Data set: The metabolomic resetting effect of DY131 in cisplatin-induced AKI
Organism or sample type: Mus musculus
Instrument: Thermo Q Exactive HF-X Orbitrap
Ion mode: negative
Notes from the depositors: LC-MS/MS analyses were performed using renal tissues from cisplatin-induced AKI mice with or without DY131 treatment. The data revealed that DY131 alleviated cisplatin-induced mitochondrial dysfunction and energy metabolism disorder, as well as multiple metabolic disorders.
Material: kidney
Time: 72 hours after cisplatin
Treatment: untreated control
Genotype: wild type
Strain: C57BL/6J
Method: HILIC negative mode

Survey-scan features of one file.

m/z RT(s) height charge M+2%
211.108 575 1.0e4 - -
110.024 577 6.6e4 - -
143.070 577 6.2e4 - -
330.901 577 4.2e4 - -
225.149 577 1.8e4 - -
292.891 577 1.5e4 - -
76.969 577 1.2e4 - -
330.000 577 1.1e4 - -
160.910 578 2.7e4 - -
238.869 579 1.3e4 - -
170.081 579 1.1e4 - -
225.168 580 1.6e4 - -
294.993 581 3.0e4 - -
163.024 581 2.1e4 - -
235.181 581 1.3e4 - -
74.024 582 1.8e4 - -
134.893 583 3.1e4 - -
128.900 583 2.6e4 - -
203.022 583 2.1e4 - -
306.171 583 1.9e4 - -
149.008 584 1.5e4 - -
263.952 584 1.4e4 - -
106.040 584 1.2e4 - -
129.055 585 9.5e4 - -
165.018 585 7.9e4 - -
305.000 585 2.0e4 - -
154.061 585 1.9e4 - -
249.152 585 1.9e4 - -
222.967 585 1.4e4 - -
167.982 586 2.3e4 - -
240.870 586 1.7e4 - -
262.953 587 1.1e5 - -
117.927 587 4.6e4 - -
168.980 587 2.1e4 - -
115.039 588 1.5e5 - -
131.034 588 9.7e4 - -
274.989 588 3.0e4 - -
308.855 588 2.0e4 - -
171.909 588 1.4e4 - -
227.201 588 1.1e4 - -
156.990 589 8.4e4 - -
135.044 589 4.7e4 - -
312.171 589 4.4e4 - -
146.023 589 3.1e4 - -
239.077 589 1.6e4 - -
140.034 590 2.4e4 - -
172.097 590 1.8e4 - -
276.895 590 1.8e4 - -
169.086 590 1.6e4 - -
237.091 591 4.1e4 - -
126.902 591 2.4e4 - -
140.011 591 2.2e4 - -
225.149 591 2.0e4 - -
160.039 591 1.5e4 - -
209.045 592 2.5e4 - -
244.960 592 2.0e4 - -
340.930 593 4.2e4 - -
299.006 593 1.4e4 - -
192.910 594 5.7e4 - -
273.882 594 2.9e4 - -
247.989 594 2.8e4 - -
118.040 594 2.8e4 - -
195.050 594 2.1e4 - -
310.174 594 1.4e4 - -
212.092 594 1.4e4 - -
485.134 594 1.2e4 - -
124.039 595 1.3e5 - -
80.916 595 3.9e4 - -
104.034 595 1.4e4 - -
181.071 595 1.2e4 - -
272.883 596 1.3e5 - -
236.952 596 6.1e4 - -
138.979 596 1.6e4 - -
166.983 597 1.8e5 - -
234.913 597 1.6e5 - -
195.905 597 1.4e5 - -
297.152 597 1.0e5 - -
84.950 597 5.5e4 - -
137.023 597 4.2e4 - -
350.860 597 1.4e4 - -
114.935 598 1.8e5 - -
109.039 598 5.3e4 - -
207.011 598 3.5e4 - -
294.880 598 1.8e4 - -
137.939 599 1.2e5 - -
348.935 599 2.0e4 - -
308.186 599 1.5e4 - -
183.102 599 1.4e4 - -
211.108 600 1.7e4 - -
256.960 601 5.9e4 - -
227.004 601 4.7e4 - -
326.187 601 2.3e4 - -
239.016 601 2.1e4 - -
276.931 601 2.0e4 - -
250.981 602 3.7e4 - -
197.993 602 1.7e4 - -
225.168 602 1.5e4 - -
360.935 602 1.4e4 - -
338.896 602 1.0e4 - -
196.994 603 1.5e5 - -
210.931 603 1.2e5 - -
173.956 603 6.8e4 - -
310.902 603 3.0e4 - -
304.927 603 1.5e4 - -
283.130 603 1.2e4 - -
167.118 604 1.8e4 - -
232.924 605 9.9e4 - -
336.898 605 5.4e4 - -
300.967 605 4.0e4 - -
292.891 605 3.6e4 - -
209.933 605 3.4e4 - -
286.911 605 3.4e4 - -
339.200 605 2.0e4 - -
335.902 605 1.7e4 - -
334.938 605 1.3e4 - -
211.930 605 1.3e4 - -
278.176 605 1.1e4 - -
337.898 607 1.4e4 - -
269.212 607 1.0e4 - -
181.946 607 6.1e3 - -
299.971 608 1.3e4 - -
314.929 608 1.2e4 - -
186.076 608 1.2e4 - -
235.953 610 9.9e4 - -
328.184 610 1.4e4 - -
418.901 610 1.2e4 - -
254.960 611 1.8e4 - -
169.061 611 1.1e4 - -
200.022 612 1.1e4 - -
170.081 612 9.7e3 - -
183.004 613 1.0e4 - -
125.023 614 2.0e4 - -
237.950 614 1.1e4 - -
163.017 615 1.5e4 - -
165.055 616 2.2e4 - -
313.930 616 2.1e4 - -
95.951 618 5.9e4 - -
314.929 619 1.1e4 - -
254.015 619 7.2e3 - -
233.924 620 1.3e4 - -
268.130 620 1.1e4 - -
180.041 620 1.1e4 - -
246.981 621 8.0e3 - -
418.901 624 1.1e4 - -
278.000 625 1.9e4 - -
295.227 626 7.1e3 - -
137.023 629 2.9e4 - -
123.055 630 2.8e4 - -
104.034 632 1.0e4 - -
232.979 635 2.1e4 - -
398.124 636 9.2e3 - -
163.017 637 1.4e4 - -
181.050 637 8.9e3 - -
360.934 637 6.8e3 - -
200.022 638 8.2e3 - -
237.091 638 7.5e3 - -
182.988 639 1.1e4 - -
213.185 639 7.6e3 - -
139.050 640 1.6e4 - -
140.034 641 2.3e4 - -
211.133 641 8.5e3 - -
269.212 641 7.4e3 - -
425.123 642 7.1e3 - -
85.028 644 5.9e4 - -
137.034 646 2.6e4 - -
218.985 648 1.0e4 - -
170.045 648 8.2e3 - -
96.008 649 5.1e4 - -
209.948 649 1.3e4 - -
138.018 650 1.2e5 - -
135.019 650 5.4e4 - -
343.898 650 1.1e4 - -
425.122 650 1.1e4 - -
207.050 650 9.8e3 - -
201.112 650 8.6e3 - -
134.893 651 1.8e4 - -
241.217 651 1.5e4 - -
139.050 652 1.8e4 - -
282.252 652 1.6e4 - -
390.177 652 8.6e3 - -
213.185 652 6.6e3 - -
182.081 653 7.4e3 - -
330.919 656 1.1e4 - -
208.983 657 3.7e4 - -
101.980 657 3.6e4 - -
173.081 657 2.1e4 - -
231.943 657 1.3e4 - -
339.927 658 1.7e4 - -
158.911 659 2.6e4 - -
186.932 659 1.6e4 - -
357.937 661 3.1e4 - -
253.217 661 2.0e4 - -
248.973 662 7.1e4 - -
201.019 662 1.7e4 - -
162.939 663 4.1e4 - -
258.920 663 3.0e4 - -
91.029 664 4.2e4 - -
101.023 666 2.1e5 - -
239.999 666 1.9e4 - -
184.937 667 3.4e4 - -
185.081 667 3.4e4 - -
227.004 667 3.4e4 - -
244.960 667 2.1e4 - -
182.081 667 1.9e4 - -
163.017 668 5.0e4 - -
181.008 668 2.0e4 - -
93.008 670 6.8e4 - -
191.055 670 2.8e4 - -
180.037 670 2.5e4 - -
204.970 671 3.0e4 - -
92.024 671 2.7e4 - -
99.005 672 1.1e5 - -
116.070 672 6.7e4 - -
132.867 672 2.8e4 - -
237.091 672 2.3e4 - -
223.027 672 2.2e4 - -
77.968 673 3.3e4 - -
132.981 673 2.5e4 - -
166.983 674 1.2e5 - -
159.008 674 5.1e4 - -
233.154 674 3.3e4 - -
201.019 674 2.5e4 - -
170.081 674 2.3e4 - -
160.039 675 2.7e4 - -
270.935 676 1.8e4 - -
134.972 677 7.6e4 - -
244.960 677 2.5e4 - -
210.913 677 1.5e4 - -
138.940 678 4.1e4 - -
180.041 678 3.4e4 - -
267.073 679 6.1e4 - -
183.004 679 2.6e4 - -
116.034 680 7.1e4 - -
86.024 680 5.3e4 - -
295.085 680 2.7e4 - -
168.066 681 2.8e4 - -
118.040 682 3.0e4 - -
197.993 683 6.8e4 - -
129.091 684 9.4e4 - -
99.005 684 8.7e4 - -
198.990 684 5.2e4 - -
168.102 685 2.8e4 - -
328.184 686 3.4e4 - -
223.027 687 2.7e4 - -
129.055 688 9.3e4 - -
183.004 688 2.5e4 - -
192.066 688 1.6e4 - -
239.077 689 3.2e4 - -
180.041 690 4.0e4 - -
100.003 690 3.1e4 - -
182.988 691 3.0e4 - -
253.217 691 2.1e4 - -
330.901 692 1.9e4 - -
235.181 693 2.7e4 - -
181.009 693 1.4e4 - -
142.050 695 5.2e4 - -
160.039 696 2.6e4 - -
159.008 697 4.3e4 - -
310.174 697 4.0e4 - -
138.940 698 4.4e4 - -
133.049 699 2.7e4 - -
170.081 699 1.9e4 - -
201.019 700 3.2e4 - -
192.066 701 2.1e4 - -
164.034 703 3.2e4 - -
159.065 704 4.2e4 - -
248.079 707 1.8e4 - -
391.286 707 1.7e4 - -
169.061 709 2.5e4 - -
133.049 711 3.2e4 - -
142.929 711 2.8e4 - -
